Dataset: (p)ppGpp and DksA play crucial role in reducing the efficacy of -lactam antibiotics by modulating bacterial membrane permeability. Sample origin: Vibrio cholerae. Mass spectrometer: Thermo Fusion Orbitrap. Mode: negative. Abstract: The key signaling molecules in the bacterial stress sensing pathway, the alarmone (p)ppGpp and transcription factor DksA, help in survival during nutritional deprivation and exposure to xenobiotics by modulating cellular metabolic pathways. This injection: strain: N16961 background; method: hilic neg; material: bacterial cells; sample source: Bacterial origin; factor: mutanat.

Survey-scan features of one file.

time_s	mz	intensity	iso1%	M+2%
313	219.8454	5.6e3	-	-
313	596.4804	5.3e3	-	-
313	318.0961	5.0e3	-	-
313	748.3390	5.0e3	-	-
315	256.7672	4.9e4	-	-
315	311.0999	4.5e4	-	-
315	184.8315	4.4e4	-	-
315	222.9681	4.2e4	24	-
315	182.8345	4.0e4	-	-
315	260.7615	3.4e4	-	-
315	242.7904	3.4e4	-	-
315	119.9468	3.3e4	-	-
315	145.0505	3.0e4	-	-
315	166.8349	2.8e4	-	-
315	240.7933	2.8e4	-	-
315	300.7491	2.5e4	-	-
315	149.0454	2.5e4	-	-
315	390.6555	2.5e4	-	-
315	466.5853	2.4e4	-	-
315	247.0405	2.2e4	-	-
315	540.5179	2.2e4	-	-
315	464.5877	2.1e4	-	-
315	161.8423	2.0e4	-	-
315	347.0765	2.0e4	-	-
315	96.9219	2.0e4	-	-
315	130.8891	2.0e4	-	-
315	392.6527	2.0e4	-	-
315	128.8920	1.9e4	-	-
315	166.8605	1.8e4	-	-
315	265.1482	1.8e4	-	-
315	244.7874	1.7e4	-	-
315	184.0204	1.7e4	-	-
315	302.7462	1.6e4	-	-
315	202.9604	1.6e4	-	-
315	690.3806	1.6e4	-	-
315	542.5153	1.6e4	-	-
315	204.0336	1.6e4	-	-
315	320.7174	1.6e4	-	-
315	186.8286	1.5e4	-	-
315	298.7519	1.5e4	-	-
315	688.3838	1.4e4	-	-
315	159.8450	1.3e4	-	-
315	374.6815	1.2e4	-	-
315	168.8575	1.2e4	-	-
315	672.4098	1.2e4	-	-
315	674.4067	1.1e4	-	-
315	598.4770	1.1e4	-	-
315	166.8331	1.1e4	-	-
315	526.5412	1.1e4	-	-
315	544.5128	1.0e4	-	-
315	448.6142	9.6e3	-	-
315	176.8433	9.5e3	-	-
315	522.5469	9.4e3	-	-
315	462.5913	9.4e3	-	-
315	209.0667	9.3e3	-	-
315	130.9572	9.3e3	-	-
315	167.0209	8.9e3	-	-
315	226.8164	8.4e3	-	-
315	304.1516	8.1e3	-	-
315	618.4455	8.0e3	-	-
315	376.6786	6.8e3	-	-
315	177.8447	5.5e3	-	-
317	201.8021	1.9e4	-	-
317	206.0024	1.6e4	-	-
317	232.0052	1.2e4	-	-
319	202.9874	5.0e4	-	-
319	135.9208	2.0e4	-	-
319	376.7731	6.5e3	-	-
319	284.1618	6.4e3	-	-
320	328.1074	3.3e4	-	-
320	192.0013	7.6e3	-	-
320	388.6638	7.2e3	-	-
320	372.6898	6.5e3	-	-
320	188.9717	6.5e3	-	-
320	288.1567	6.4e3	-	-
320	220.9960	6.0e3	-	-
320	151.0611	5.6e3	-	-
320	211.1341	5.0e3	-	-
322	91.0035	2.8e4	-	-
322	190.0043	2.3e4	-	-
322	205.0652	1.3e4	-	-
322	280.8117	8.7e3	-	-
322	174.0303	7.3e3	-	-
322	417.3224	6.1e3	-	-
322	238.8011	5.9e3	-	-
322	258.9824	5.2e3	-	-
322	80.9166	5.0e3	-	-
324	200.0564	1.5e4	-	-
324	187.0098	1.3e4	-	-
324	331.1625	9.5e3	-	-
324	473.2183	9.3e3	-	-
324	261.9788	7.9e3	-	-
324	173.0931	7.3e3	-	-
324	143.9155	7.0e3	-	-
324	112.9991	6.4e3	-	-
324	304.8567	5.7e3	-	-
326	261.0552	3.5e4	-	-
326	187.1088	2.9e4	-	-
326	477.1729	1.9e4	27	-
326	402.1175	1.3e4	-	-
